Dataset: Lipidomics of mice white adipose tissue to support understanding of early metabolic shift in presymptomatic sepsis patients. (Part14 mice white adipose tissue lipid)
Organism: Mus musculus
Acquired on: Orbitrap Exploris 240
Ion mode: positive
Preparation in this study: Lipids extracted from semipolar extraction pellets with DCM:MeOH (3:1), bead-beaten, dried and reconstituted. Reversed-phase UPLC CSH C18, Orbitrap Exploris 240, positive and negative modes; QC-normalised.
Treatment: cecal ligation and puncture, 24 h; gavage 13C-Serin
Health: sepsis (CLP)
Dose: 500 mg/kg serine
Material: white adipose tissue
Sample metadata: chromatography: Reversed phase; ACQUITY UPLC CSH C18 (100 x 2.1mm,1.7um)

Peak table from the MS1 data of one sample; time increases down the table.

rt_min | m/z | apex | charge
4.33 | 447.324 | 1.6e6 | 1
4.34 | 239.237 | 2.8e6 | 1
4.34 | 566.442 | 8.9e5 | -
4.35 | 690.506 | 1.1e6 | 1
4.35 | 580.457 | 1.1e6 | 1
4.36 | 758.511 | 1.5e6 | 1
4.36 | 688.491 | 1.4e6 | 1
4.36 | 398.362 | 1.3e6 | 1
4.36 | 780.190 | 9.4e5 | 1
4.36 | 678.506 | 8.5e5 | 1
4.36 | 419.292 | 7.2e5 | 1
4.37 | 403.318 | 3.0e6 | 1
4.37 | 553.386 | 2.4e6 | 1
4.37 | 513.394 | 2.3e6 | 1
4.37 | 412.378 | 1.9e6 | 1
4.37 | 576.463 | 1.2e6 | 1
4.37 | 295.227 | 8.9e5 | 1
4.37 | 548.431 | 8.2e5 | 1
4.37 | 569.360 | 7.6e5 | 1
4.37 | 219.174 | 6.8e5 | -
4.37 | 293.211 | 6.5e5 | -
4.38 | 395.352 | 5.0e6 | 1
4.38 | 670.468 | 1.5e6 | 1
4.38 | 726.534 | 1.4e6 | 1
4.39 | 760.525 | 8.4e5 | 1
4.39 | 207.174 | 6.6e5 | 1
4.40 | 554.442 | 1.7e6 | 1
4.40 | 582.473 | 1.3e6 | 1
4.40 | 503.887 | 1.2e6 | 2
4.40 | 790.212 | 1.0e6 | 1
4.41 | 526.410 | 5.7e6 | 1
4.41 | 730.538 | 4.8e6 | 1
4.41 | 531.365 | 1.5e6 | 1
4.41 | 547.339 | 8.4e5 | 1
4.41 | 568.458 | 7.9e5 | 1
4.42 | 339.289 | 3.7e6 | 1
4.42 | 458.384 | 3.1e6 | 1
4.42 | 201.112 | 2.9e6 | 1
4.42 | 441.358 | 2.8e6 | 1
4.42 | 381.336 | 2.4e6 | 1
4.42 | 486.415 | 1.6e6 | 1
4.42 | 500.431 | 8.3e5 | 1
4.44 | 463.339 | 5.0e6 | 1
4.44 | 479.313 | 1.9e6 | 1
4.45 | 405.373 | 6.0e6 | 1
4.45 | 734.512 | 3.1e6 | 1
4.45 | 239.237 | 2.0e6 | 1
4.45 | 445.365 | 1.5e6 | 1
4.45 | 423.383 | 6.8e5 | -
4.45 | 531.402 | 6.7e5 | 1
4.46 | 780.576 | 1.8e6 | 1
4.46 | 407.352 | 1.6e6 | 1
4.46 | 283.227 | 6.8e5 | 1
4.47 | 422.399 | 2.3e6 | 1
4.48 | 520.472 | 5.1e6 | 1
4.48 | 429.373 | 3.4e6 | 1
4.48 | 464.410 | 2.8e6 | 1
4.48 | 371.101 | 2.4e6 | 1
4.48 | 506.457 | 2.2e6 | 1
4.48 | 680.523 | 2.2e6 | 1
4.48 | 469.365 | 2.1e6 | 1
4.48 | 491.407 | 1.5e6 | 1
4.48 | 706.538 | 1.3e6 | 1
4.48 | 451.415 | 1.2e6 | -
4.48 | 485.339 | 9.6e5 | 1
4.48 | 686.511 | 6.8e5 | 1
4.49 | 492.441 | 5.6e6 | 1
4.49 | 570.474 | 1.2e6 | 1
4.49 | 738.506 | 7.3e5 | 1
4.50 | 598.504 | 2.8e6 | 1
4.50 | 547.397 | 1.5e6 | 1
4.50 | 829.584 | 1.1e6 | 1
4.50 | 776.578 | 1.0e6 | 1
4.50 | 542.514 | 6.5e5 | 1
4.50 | 636.521 | 6.5e5 | 1
4.51 | 542.442 | 2.8e6 | 1
4.51 | 299.222 | 1.1e6 | 1
4.51 | 468.406 | 6.9e5 | 1
4.52 | 822.481 | 2.3e6 | 1
4.52 | 445.329 | 1.2e6 | 1
4.53 | 225.221 | 1.6e6 | 1
4.53 | 363.326 | 1.6e6 | 1
4.53 | 412.379 | 1.2e6 | 1
4.53 | 662.476 | 1.1e6 | 1
4.55 | 211.206 | 3.4e6 | 1
4.55 | 774.564 | 2.4e6 | 1
4.55 | 519.439 | 2.1e6 | 1
4.55 | 823.604 | 1.0e6 | 1
4.55 | 496.472 | 8.8e5 | 1
4.55 | 634.481 | 8.7e5 | 1
4.55 | 620.492 | 8.3e5 | 1
4.56 | 376.313 | 1.7e6 | 2
4.56 | 768.517 | 9.3e5 | 1
4.56 | 440.374 | 7.9e5 | 1
4.57 | 751.619 | 3.9e6 | 1
4.57 | 533.419 | 1.4e6 | 1
4.57 | 257.211 | 1.1e6 | 1
4.57 | 221.190 | 8.8e5 | -
4.57 | 852.554 | 8.6e5 | 1
4.57 | 495.441 | 7.4e5 | -
4.57 | 836.580 | 6.8e5 | 1
4.57 | 820.548 | 6.8e5 | 1
4.58 | 515.409 | 5.0e6 | 1
4.58 | 555.402 | 4.8e6 | 1
4.58 | 582.473 | 3.7e6 | 1
4.58 | 295.227 | 3.3e6 | 1
4.58 | 580.457 | 2.4e6 | 1
4.58 | 595.137 | 1.4e6 | 1
4.58 | 571.376 | 1.3e6 | 1
4.58 | 587.428 | 9.7e5 | 1
4.58 | 736.552 | 9.5e5 | 1
4.58 | 501.390 | 8.4e5 | 1
4.58 | 585.413 | 7.9e5 | 1
4.59 | 517.423 | 3.9e6 | 1
4.59 | 477.430 | 3.2e6 | 1
4.59 | 786.564 | 2.1e6 | 1
4.59 | 664.491 | 1.9e6 | 1
4.59 | 790.538 | 1.4e6 | 1
4.59 | 692.465 | 1.4e6 | 1
4.59 | 407.352 | 1.3e6 | 1
4.59 | 201.112 | 9.6e5 | -
4.59 | 512.467 | 7.0e5 | 1
4.60 | 554.442 | 4.9e6 | 1
4.61 | 435.383 | 1.8e6 | 1
4.61 | 397.368 | 1.3e6 | 1
4.61 | 417.373 | 7.1e5 | 1
4.62 | 658.439 | 2.2e6 | 1
4.62 | 585.349 | 1.8e6 | 1
4.62 | 802.538 | 7.5e5 | 1
4.63 | 452.410 | 7.5e5 | 1
4.64 | 642.450 | 1.5e6 | 1
4.64 | 445.367 | 1.1e6 | 1
4.64 | 207.174 | 7.3e5 | 1
4.64 | 467.350 | 7.1e5 | 1
4.65 | 552.426 | 2.0e6 | 1
4.67 | 732.553 | 3.2e6 | 1
4.67 | 734.512 | 3.0e6 | 1
4.67 | 716.466 | 2.2e6 | 1
4.68 | 431.388 | 3.1e6 | 1
4.68 | 466.426 | 8.7e5 | 1
4.68 | 549.413 | 6.9e5 | 1
4.68 | 704.466 | 6.7e5 | 1
4.69 | 449.399 | 3.8e6 | 1
4.69 | 471.381 | 2.5e6 | 1
4.69 | 736.528 | 2.2e6 | 1
4.69 | 636.496 | 1.3e6 | 1
4.69 | 494.457 | 1.1e6 | 1
4.69 | 752.523 | 8.7e5 | 1
4.69 | 702.506 | 8.3e5 | 1
4.70 | 211.206 | 2.4e6 | 1
4.70 | 363.326 | 1.4e6 | 1
4.70 | 660.496 | 1.2e6 | 1
4.70 | 874.544 | 1.1e6 | 1
4.70 | 496.437 | 9.3e5 | 1
4.70 | 445.329 | 7.0e5 | 1
4.71 | 736.488 | 2.7e6 | 1
4.71 | 414.394 | 1.7e6 | 1
4.71 | 225.221 | 1.4e6 | -
4.71 | 419.350 | 1.3e6 | 1
4.71 | 442.425 | 1.0e6 | 1
4.71 | 468.406 | 9.1e5 | 1
4.72 | 691.539 | 6.1e6 | 1
4.72 | 367.357 | 7.3e5 | 1
4.73 | 449.324 | 7.2e5 | 1
4.74 | 542.442 | 4.9e6 | 1
4.74 | 570.473 | 2.7e6 | 1
4.74 | 547.397 | 2.3e6 | 1
4.74 | 299.222 | 1.5e6 | -
4.74 | 746.532 | 1.1e6 | 1
4.74 | 714.444 | 9.7e5 | -
4.74 | 584.489 | 9.1e5 | -
4.74 | 563.371 | 8.3e5 | -
4.74 | 447.345 | 6.7e5 | -
4.75 | 552.197 | 4.6e6 | 1
4.75 | 598.504 | 4.1e6 | 1
4.75 | 612.483 | 7.9e5 | -
4.75 | 365.342 | 7.5e5 | -
4.75 | 533.418 | 7.0e5 | 1
4.76 | 383.352 | 1.2e6 | -
4.76 | 575.428 | 1.1e6 | -
4.76 | 707.541 | 7.8e5 | -
4.76 | 626.534 | 7.1e5 | -
4.78 | 552.426 | 5.2e6 | 1
4.78 | 742.196 | 4.9e6 | -
4.78 | 371.101 | 2.5e6 | 1
4.78 | 445.120 | 2.1e6 | 1
4.78 | 355.070 | 2.1e6 | 1
4.78 | 203.086 | 1.7e6 | -
4.78 | 791.248 | 1.4e6 | 1
4.78 | 817.259 | 1.4e6 | -
4.78 | 359.028 | 1.2e6 | -
4.78 | 790.248 | 1.1e6 | -
4.78 | 608.489 | 9.2e5 | -
4.78 | 549.412 | 8.1e5 | -
4.79 | 797.162 | 4.5e6 | 1
4.79 | 743.194 | 4.1e6 | 1
4.79 | 512.467 | 3.2e6 | 1
4.79 | 557.381 | 2.1e6 | 1
4.79 | 777.159 | 2.0e6 | -
4.79 | 299.062 | 1.7e6 | -
